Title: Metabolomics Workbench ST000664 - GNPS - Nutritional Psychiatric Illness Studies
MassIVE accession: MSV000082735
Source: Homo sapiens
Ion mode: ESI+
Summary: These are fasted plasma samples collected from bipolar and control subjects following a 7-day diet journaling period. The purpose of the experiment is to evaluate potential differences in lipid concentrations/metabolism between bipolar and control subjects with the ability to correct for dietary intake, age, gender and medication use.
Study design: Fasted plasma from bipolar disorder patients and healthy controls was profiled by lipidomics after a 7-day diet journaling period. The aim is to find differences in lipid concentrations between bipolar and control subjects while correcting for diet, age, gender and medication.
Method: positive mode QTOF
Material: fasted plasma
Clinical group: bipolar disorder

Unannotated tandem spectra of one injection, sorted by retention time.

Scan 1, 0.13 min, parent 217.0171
<8% at m/z 83.045, 97.985, 116.978, 174.931, 180.968.
8-33% at m/z 71.949, 157.007, 173.068.
>33% at m/z 98.969, 158.004.

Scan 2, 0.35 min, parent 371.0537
8-33% at m/z 116.959, 129.046, 271.033, 297.238, 301.104, 328.987, 336.987.
>33% at m/z 195.024, 268.248, 317.040.

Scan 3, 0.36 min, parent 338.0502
<8% at m/z 88.064, 220.101, 249.107.
8-33% at m/z 71.038, 221.106.
>33% at m/z 177.042, 179.040, 265.096, 266.103, 293.092.

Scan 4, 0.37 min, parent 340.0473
8-33% at m/z 71.039, 88.063, 177.043, 181.039, 279.109, 287.043, 295.098, 296.110.
>33% at m/z 179.041, 323.102.

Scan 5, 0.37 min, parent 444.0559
8-33% at m/z 336.051, 338.047, 361.959, 367.064, 390.716.
>33% at m/z 177.043, 285.042, 362.109, 384.086, 405.958.

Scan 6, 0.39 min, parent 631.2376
<8% at m/z 294.872.
8-33% at m/z 302.948, 315.095, 453.180, 466.954, 513.213, 548.954, 613.232.
>33% at m/z 299.137, 631.239.

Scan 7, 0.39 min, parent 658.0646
8-33% at m/z 459.883, 477.867.
>33% at m/z 112.897, 136.941, 218.945, 292.874, 294.874, 316.924, 462.206, 622.218.

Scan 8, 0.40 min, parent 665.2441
8-33% at m/z 315.097, 315.135, 333.111, 443.148, 466.950, 529.201, 587.208, 605.226, 647.243.
>33% at m/z 665.250.

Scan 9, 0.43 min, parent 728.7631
8-33% at m/z 234.915, 316.914, 450.807.
>33% at m/z 292.873, 294.877, 334.891, 548.786, 572.828, 630.814, 728.770.

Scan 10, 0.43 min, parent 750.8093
8-33% at m/z 316.919, 456.885, 488.829, 586.805.
>33% at m/z 292.875, 472.859, 554.859, 570.834, 652.837, 750.809.

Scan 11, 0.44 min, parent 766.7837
8-33% at m/z 234.916, 308.848, 316.918.
>33% at m/z 292.874, 472.854, 488.827, 570.829, 586.803, 668.806, 766.783.

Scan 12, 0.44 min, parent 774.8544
8-33% at m/z 234.917, 398.924, 414.898, 480.926, 676.883.
>33% at m/z 316.921, 496.898, 578.901, 594.876, 774.854.

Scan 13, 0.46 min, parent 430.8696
<8% at m/z 234.174, 370.999.
8-33% at m/z 430.868.
>33% at m/z 136.940, 234.917, 332.893.

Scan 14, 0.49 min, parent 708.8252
8-33% at m/z 136.939, 425.129, 528.845.
>33% at m/z 234.917, 316.923, 332.894, 414.892, 512.873, 610.847, 708.819.

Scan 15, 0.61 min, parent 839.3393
8-33% at m/z 425.137, 839.340.
>33% at m/z 453.168.

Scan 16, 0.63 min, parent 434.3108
<8% at m/z 121.092, 282.142, 283.145.
8-33% at m/z 59.062, 120.089, 135.081, 136.084.
>33% at m/z 119.086, 417.218, 434.311.

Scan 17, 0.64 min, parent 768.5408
<8% at m/z 354.270, 415.210, 437.196, 455.171, 751.513.
8-33% at m/z 453.167, 454.168, 768.542.
>33% at m/z 376.260, 393.287.

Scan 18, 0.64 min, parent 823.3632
<8% at m/z 453.167.
8-33% at m/z 409.161, 823.365.
>33% at m/z 437.192.

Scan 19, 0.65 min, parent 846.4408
<8% at m/z 135.081, 281.139, 295.119, 397.202.
8-33% at m/z 119.086, 846.443.
>33% at m/z 415.212, 432.238.

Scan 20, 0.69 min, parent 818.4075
<8% at m/z 135.080, 267.125, 281.139, 413.879.
8-33% at m/z 119.086, 404.205, 818.414.
>33% at m/z 387.179, 415.213, 432.237.

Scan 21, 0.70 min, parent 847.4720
<8% at m/z 120.089, 135.080, 281.138, 282.142, 295.117.
8-33% at m/z 119.086.
>33% at m/z 415.212, 416.216, 432.238, 433.242.

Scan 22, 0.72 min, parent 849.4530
8-33% at m/z 119.084, 432.238, 435.246.
>33% at m/z 415.211, 416.215, 417.218, 418.221, 433.241, 434.243, 849.455.

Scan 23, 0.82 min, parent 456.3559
<8% at m/z 279.231, 367.300, 393.334.
8-33% at m/z 327.204, 375.326, 385.311.
>33% at m/z 403.322, 421.331, 439.337, 456.354.

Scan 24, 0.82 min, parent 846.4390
<8% at m/z 135.080, 281.138, 295.118, 397.201.
8-33% at m/z 119.085, 432.239, 846.444.
>33% at m/z 415.212.

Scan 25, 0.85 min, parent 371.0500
8-33% at m/z 59.062, 85.030, 116.967, 232.983, 310.996, 311.229, 312.236, 329.011.
>33% at m/z 195.036, 371.054.

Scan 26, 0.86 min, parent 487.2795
<8% at m/z 73.077, 195.033, 293.230, 427.016, 427.210, 434.363, 469.329, 485.776.
8-33% at m/z 59.063.
>33% at m/z 487.280.

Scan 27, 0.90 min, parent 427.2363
<8% at m/z 284.177, 363.322, 367.210, 373.309, 391.319, 409.325, 410.316, 410.332.
>33% at m/z 59.062, 427.237.

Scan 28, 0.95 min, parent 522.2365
<8% at m/z 260.992, 265.107, 385.161, 437.196, 466.177.
8-33% at m/z 337.023, 505.216, 522.238.
>33% at m/z 393.086, 449.148.

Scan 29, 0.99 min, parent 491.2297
<8% at m/z 195.037, 357.282, 403.354, 413.344, 431.244, 437.343, 455.350.
8-33% at m/z 59.062, 473.361.
>33% at m/z 491.229.

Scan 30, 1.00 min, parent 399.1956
<8% at m/z 235.152.
8-33% at m/z 199.074, 227.047, 256.964, 287.070, 299.160, 338.966.
>33% at m/z 119.085, 343.131, 399.198.

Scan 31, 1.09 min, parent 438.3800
<8% at m/z 375.314.
8-33% at m/z 89.060, 133.086, 177.121, 367.306, 385.316, 403.321.
>33% at m/z 239.148, 421.352, 438.375.

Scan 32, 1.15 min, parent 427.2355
<8% at m/z 195.039, 323.012, 324.323, 366.959, 367.258, 391.338, 409.307, 410.321.
8-33% at m/z 59.062.
>33% at m/z 427.238.

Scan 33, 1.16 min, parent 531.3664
<8% at m/z 289.178, 300.258, 307.189, 496.387.
8-33% at m/z 281.247, 282.249, 299.256, 317.264, 478.396.
>33% at m/z 531.365.

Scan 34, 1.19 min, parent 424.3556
8-33% at m/z 89.060, 133.088, 230.245, 361.307, 389.307.
>33% at m/z 59.062, 239.150, 371.293, 407.338, 424.359.

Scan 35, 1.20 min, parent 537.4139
8-33% at m/z 279.233, 389.342, 484.385, 519.384.
>33% at m/z 466.377, 501.391, 502.394, 519.409, 520.239, 537.417.

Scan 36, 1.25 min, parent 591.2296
<8% at m/z 59.062, 116.966, 184.075, 397.285, 531.254, 531.342, 573.440.
8-33% at m/z 591.238.
>33% at m/z 195.036, 532.249.

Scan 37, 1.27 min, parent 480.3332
8-33% at m/z 131.076, 223.063, 281.048, 408.752, 420.187, 445.335, 463.131, 463.334, 471.822.
>33% at m/z 480.332.

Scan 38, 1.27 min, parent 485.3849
8-33% at m/z 263.235, 292.245, 386.347.
>33% at m/z 404.353, 414.343, 422.375, 432.354, 450.362, 468.375, 485.379.

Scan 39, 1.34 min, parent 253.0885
<8% at m/z 88.938, 114.953, 134.980, 152.992.
8-33% at m/z 253.090.
>33% at m/z 59.062, 116.968, 195.036.

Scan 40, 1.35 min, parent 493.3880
8-33% at m/z 195.036, 308.117, 364.177, 415.365, 429.370, 439.363, 457.362.
>33% at m/z 475.376, 476.300, 493.386.

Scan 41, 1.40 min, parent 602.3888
<8% at m/z 104.108, 526.324.
8-33% at m/z 184.074, 602.392.
>33% at m/z 544.339.

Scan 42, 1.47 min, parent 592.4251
<8% at m/z 133.086, 177.112, 291.232, 292.236, 293.239, 448.262, 449.265, 533.264.
8-33% at m/z 575.407.
>33% at m/z 592.432.

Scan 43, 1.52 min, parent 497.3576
<8% at m/z 86.098, 125.001, 314.278, 479.333, 495.755.
8-33% at m/z 185.077.
>33% at m/z 184.074.

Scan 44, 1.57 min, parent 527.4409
<8% at m/z 133.090, 184.075, 327.200, 328.202, 468.282, 492.382, 502.342, 510.414.
8-33% at m/z 59.063.
>33% at m/z 527.439.

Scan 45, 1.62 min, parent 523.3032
<8% at m/z 59.062, 86.097, 125.003, 185.078, 195.036, 505.349, 505.420, 521.675.
8-33% at m/z 184.073.
>33% at m/z 523.301.

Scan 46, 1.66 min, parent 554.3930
<8% at m/z 104.107.
8-33% at m/z 184.074, 478.329, 554.394.
>33% at m/z 496.340.

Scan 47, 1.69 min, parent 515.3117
<8% at m/z 313.274, 419.265, 431.188, 449.197, 475.216, 478.261, 485.780.
8-33% at m/z 104.107, 478.327.
>33% at m/z 515.315.

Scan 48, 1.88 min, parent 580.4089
<8% at m/z 104.107, 504.346.
8-33% at m/z 184.073, 580.408.
>33% at m/z 522.356.

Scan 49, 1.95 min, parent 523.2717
<8% at m/z 86.098, 105.111, 125.000, 340.292, 446.274, 523.268.
8-33% at m/z 104.108, 185.077.
>33% at m/z 184.073, 505.348.

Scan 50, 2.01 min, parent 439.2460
<8% at m/z 135.082, 161.131, 239.149, 263.129, 320.197, 422.359.
8-33% at m/z 337.205, 379.217, 439.249.
>33% at m/z 319.195.

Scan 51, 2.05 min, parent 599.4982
<8% at m/z 104.108, 184.074, 195.035, 337.204, 371.224, 510.360, 581.512.
8-33% at m/z 59.062, 319.198.
>33% at m/z 599.491.

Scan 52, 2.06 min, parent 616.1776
<8% at m/z 89.061, 133.085, 177.111, 415.249, 416.255, 417.263, 532.321, 599.461.
8-33% at m/z 557.164.
>33% at m/z 616.175.

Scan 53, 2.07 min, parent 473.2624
<8% at m/z 116.970, 121.062, 134.980, 390.973, 429.241.
8-33% at m/z 59.063, 195.036, 279.091, 413.246.
>33% at m/z 473.262.

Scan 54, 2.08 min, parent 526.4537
<8% at m/z 221.139, 239.150, 283.176, 453.124, 509.184.
8-33% at m/z 89.061, 133.086, 177.112, 509.405.
>33% at m/z 327.202.

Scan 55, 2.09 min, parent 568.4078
<8% at m/z 104.108, 374.303, 492.343.
8-33% at m/z 184.074, 568.410.
>33% at m/z 510.355.

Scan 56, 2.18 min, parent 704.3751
<8% at m/z 104.108, 195.036, 492.340, 492.366, 532.341, 554.258, 641.456, 642.307.
8-33% at m/z 184.073.
>33% at m/z 510.356.

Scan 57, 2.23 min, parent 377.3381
<8% at m/z 98.978, 151.094, 214.952, 295.188, 317.023.
8-33% at m/z 89.061, 133.088, 274.975.
>33% at m/z 195.125, 256.965.

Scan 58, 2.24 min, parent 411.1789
<8% at m/z 133.064, 149.019, 150.025, 235.031, 262.157, 296.185, 310.167, 411.177.
8-33% at m/z 59.063.
>33% at m/z 217.018.

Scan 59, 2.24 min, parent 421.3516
<8% at m/z 59.063, 195.036, 326.039, 338.965.
8-33% at m/z 89.062, 133.086, 361.223, 379.229.
>33% at m/z 239.150, 421.347.

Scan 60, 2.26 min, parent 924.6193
<8% at m/z 133.086, 411.049, 412.051, 531.275, 548.296, 864.547.
8-33% at m/z 195.123, 924.627.
>33% at m/z 377.326, 394.353.
